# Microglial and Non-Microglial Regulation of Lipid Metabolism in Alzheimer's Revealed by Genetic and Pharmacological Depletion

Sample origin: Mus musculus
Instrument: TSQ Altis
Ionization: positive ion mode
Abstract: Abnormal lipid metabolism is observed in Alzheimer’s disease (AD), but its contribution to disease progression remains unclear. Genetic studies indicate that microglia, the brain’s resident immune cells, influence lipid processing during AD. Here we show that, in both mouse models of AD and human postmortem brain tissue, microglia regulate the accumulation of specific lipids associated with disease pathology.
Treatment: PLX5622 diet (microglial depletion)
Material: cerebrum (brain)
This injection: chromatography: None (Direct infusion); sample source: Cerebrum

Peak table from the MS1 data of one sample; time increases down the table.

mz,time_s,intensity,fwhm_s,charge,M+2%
906.8,5,2.0e5,11,-,-
993.5,5,1.7e5,3,-,-
858.1,6,2.8e5,15,-,-
957.8,6,2.3e5,16,-,-
869.1,6,2.2e5,6,-,-
609.8,6,1.4e5,22,-,-
970.3,7,2.7e5,9,-,-
949.3,7,2.5e5,14,-,-
905.8,7,2.4e5,8,-,-
986.6,7,2.2e5,10,-,-
955.6,7,2.1e5,6,-,-
935.0,7,1.9e5,22,-,-
822.3,8,5.2e5,6,-,-
676.4,8,4.8e5,19,-,-
653.3,8,4.5e5,10,-,-
898.9,8,3.6e5,22,-,-
921.6,8,3.5e5,10,-,-
711.8,8,2.4e5,6,-,-
863.9,8,2.2e5,7,-,-
879.3,9,2.9e5,5,1,-
870.4,9,2.8e5,6,-,-
902.3,9,2.4e5,5,-,-
903.3,9,2.3e5,13,-,-
993.8,9,1.8e5,6,-,-
671.1,9,1.8e5,6,-,-
688.4,10,3.5e5,8,-,-
907.4,10,2.5e5,9,-,-
973.7,10,2.3e5,13,-,-
978.4,10,2.2e5,26,-,-
641.1,10,1.8e5,23,-,-
663.3,10,1.8e5,11,-,-
727.9,10,2.9e5,8,-,-
982.5,10,2.1e5,14,-,-
874.2,10,1.8e5,10,-,-
642.5,10,1.6e5,12,-,-
829.3,11,3.5e5,6,-,-
959.2,11,2.0e5,15,1,-
653.8,11,1.9e5,8,-,-
967.8,11,1.9e5,6,-,-
656.0,11,1.4e5,6,-,-
928.8,12,3.0e5,7,-,-
987.1,12,2.2e5,10,-,-
951.6,12,2.2e5,22,-,-
926.0,13,2.4e5,15,-,-
895.1,13,2.3e5,8,-,-
627.5,13,2.2e5,13,-,-
983.2,13,2.1e5,21,-,-
651.8,13,2.1e5,10,-,-
844.3,14,4.1e5,6,-,-
922.0,14,2.2e5,7,-,-
953.3,14,2.1e5,10,-,-
612.6,14,1.8e5,6,-,-
957.1,14,1.7e5,4,-,-
643.1,14,1.6e5,10,-,-
649.8,14,1.6e5,10,-,-
667.6,15,2.0e5,7,-,-
656.8,15,1.5e5,8,-,-
915.7,16,2.6e5,10,-,-
952.8,16,2.1e5,15,-,-
967.3,17,3.2e5,17,-,-
954.1,17,2.6e5,15,-,-
986.7,17,2.4e5,14,-,-
939.2,17,2.4e5,29,-,-
910.0,17,2.2e5,9,-,-
882.6,17,2.2e5,6,-,-
929.2,17,2.2e5,6,-,-
956.8,17,2.2e5,11,-,-
961.7,17,2.0e5,14,-,-
668.8,18,2.8e5,6,-,-
994.2,18,2.6e5,20,-,-
993.4,18,2.6e5,15,-,-
940.8,18,2.2e5,6,-,-
637.6,18,1.5e5,4,-,-
657.2,18,1.4e5,6,-,-
610.6,18,1.4e5,20,-,-
866.9,18,2.7e5,11,-,-
860.2,18,2.6e5,9,-,-
893.1,18,2.0e5,10,-,-
635.0,18,1.6e5,6,-,-
901.0,19,3.1e5,9,-,-
877.5,19,3.0e5,15,-,-
687.4,19,2.7e5,18,-,-
671.9,19,2.4e5,13,-,-
974.2,19,2.1e5,9,-,-
686.5,19,2.1e5,30,-,-
615.9,19,2.0e5,8,-,-
869.6,20,2.9e5,23,-,-
997.3,20,2.5e5,5,1,-
927.7,20,2.4e5,18,-,-
978.0,20,2.2e5,16,-,-
660.0,20,1.6e5,10,-,-
601.7,21,3.0e5,10,-,-
988.6,21,2.9e5,17,-,-
972.5,21,2.8e5,34,-,-
966.8,21,2.6e5,13,-,-
904.3,21,2.4e5,21,-,-
984.8,21,2.4e5,19,-,-
884.8,21,2.1e5,9,-,-
887.3,21,2.0e5,8,-,-
642.1,21,1.7e5,8,-,-
916.1,22,2.6e5,4,-,-
716.1,22,2.5e5,14,-,-
933.3,22,2.5e5,6,-,-
959.5,22,2.4e5,25,-,-
956.3,22,2.4e5,24,-,-
669.8,22,2.0e5,6,-,-
620.5,22,1.4e5,10,-,-
619.5,22,2.0e5,11,-,-
666.1,22,1.6e5,12,-,-
617.9,22,1.6e5,22,-,-
635.9,22,1.3e5,22,-,-
957.2,23,2.7e5,14,-,-
909.2,23,2.6e5,20,-,-
666.8,23,2.6e5,10,-,-
875.5,23,2.5e5,13,-,-
677.6,23,2.4e5,12,-,-
991.4,23,2.4e5,18,-,-
889.8,23,2.3e5,23,-,-
702.8,23,2.1e5,8,-,-
962.1,23,1.9e5,5,-,-
660.9,23,1.9e5,9,-,-
614.9,23,1.8e5,21,-,-
650.5,23,1.6e5,42,-,-
629.1,24,2.7e5,9,-,-
720.2,24,2.7e5,15,-,-
688.6,24,2.4e5,10,-,-
948.6,24,2.4e5,12,-,-
624.8,24,2.3e5,12,-,-
971.6,24,2.2e5,26,-,-
672.2,24,2.1e5,21,-,-
611.9,24,1.3e5,11,-,-
655.9,24,1.2e5,9,-,-
826.9,25,3.3e5,5,-,-
690.1,25,2.7e5,21,-,-
997.0,25,2.7e5,4,-,-
948.1,25,2.5e5,16,-,-
881.8,25,2.3e5,24,-,-
613.8,25,2.2e5,19,-,-
656.5,25,2.0e5,13,-,-
715.0,25,1.9e5,12,-,-
640.2,25,1.6e5,15,-,-
637.5,25,1.6e5,3,-,-
889.4,26,2.9e5,28,-,-
921.9,26,2.9e5,22,-,-
996.5,26,2.9e5,16,-,-
719.3,26,2.8e5,37,-,-
958.7,26,2.6e5,26,-,-
846.1,26,2.6e5,7,-,-
929.3,26,2.3e5,14,-,-
978.8,26,2.2e5,24,-,-
678.0,26,2.0e5,14,-,-
777.7,26,1.1e6,9,-,-
923.4,26,2.7e5,22,-,-
986.3,26,2.4e5,5,-,-
645.2,26,2.4e5,16,-,-
980.0,26,2.4e5,13,-,-
910.0,26,2.2e5,10,-,-
960.5,26,2.1e5,20,-,-
984.9,26,2.1e5,10,-,-
869.7,27,4.5e5,18,-,-
847.8,27,3.5e5,5,-,-
915.8,27,3.3e5,10,1,-
897.2,27,2.7e5,10,-,-
903.2,27,2.4e5,6,-,-
863.2,27,2.4e5,11,-,-
907.1,27,2.4e5,14,-,-
861.6,28,3.2e5,27,-,-
947.5,28,3.1e5,27,-,-
942.6,28,2.9e5,11,-,-
940.7,28,2.7e5,6,-,-
873.1,28,2.5e5,11,-,-
912.4,28,2.3e5,15,-,-
991.8,28,2.0e5,14,-,-
729.7,29,4.8e5,24,-,-
631.2,29,3.3e5,10,-,-
601.0,29,2.9e5,6,-,-
945.7,29,2.7e5,27,-,-
667.7,29,2.7e5,6,-,-
955.3,29,2.7e5,30,-,-
968.4,29,2.6e5,36,-,-
634.1,29,2.3e5,4,-,-
824.3,30,4.6e5,6,-,-
967.9,30,2.7e5,32,-,-
913.8,30,5.4e5,75,-,-
864.0,30,3.2e5,6,-,-
909.5,30,2.7e5,13,-,-
951.6,30,2.6e5,30,-,-
932.4,30,2.5e5,39,-,-
950.1,30,2.3e5,17,-,-
671.2,30,1.9e5,21,-,-
830.1,31,4.0e5,14,-,-
858.3,31,3.4e5,11,-,-
936.8,31,2.8e5,14,1,-
954.8,31,2.7e5,8,-,-
956.5,31,2.4e5,7,-,-
970.3,31,2.4e5,48,-,-
887.4,31,2.2e5,6,-,-
962.0,31,2.1e5,10,-,-
927.3,31,2.1e5,14,-,-
627.8,31,2.0e5,25,-,-
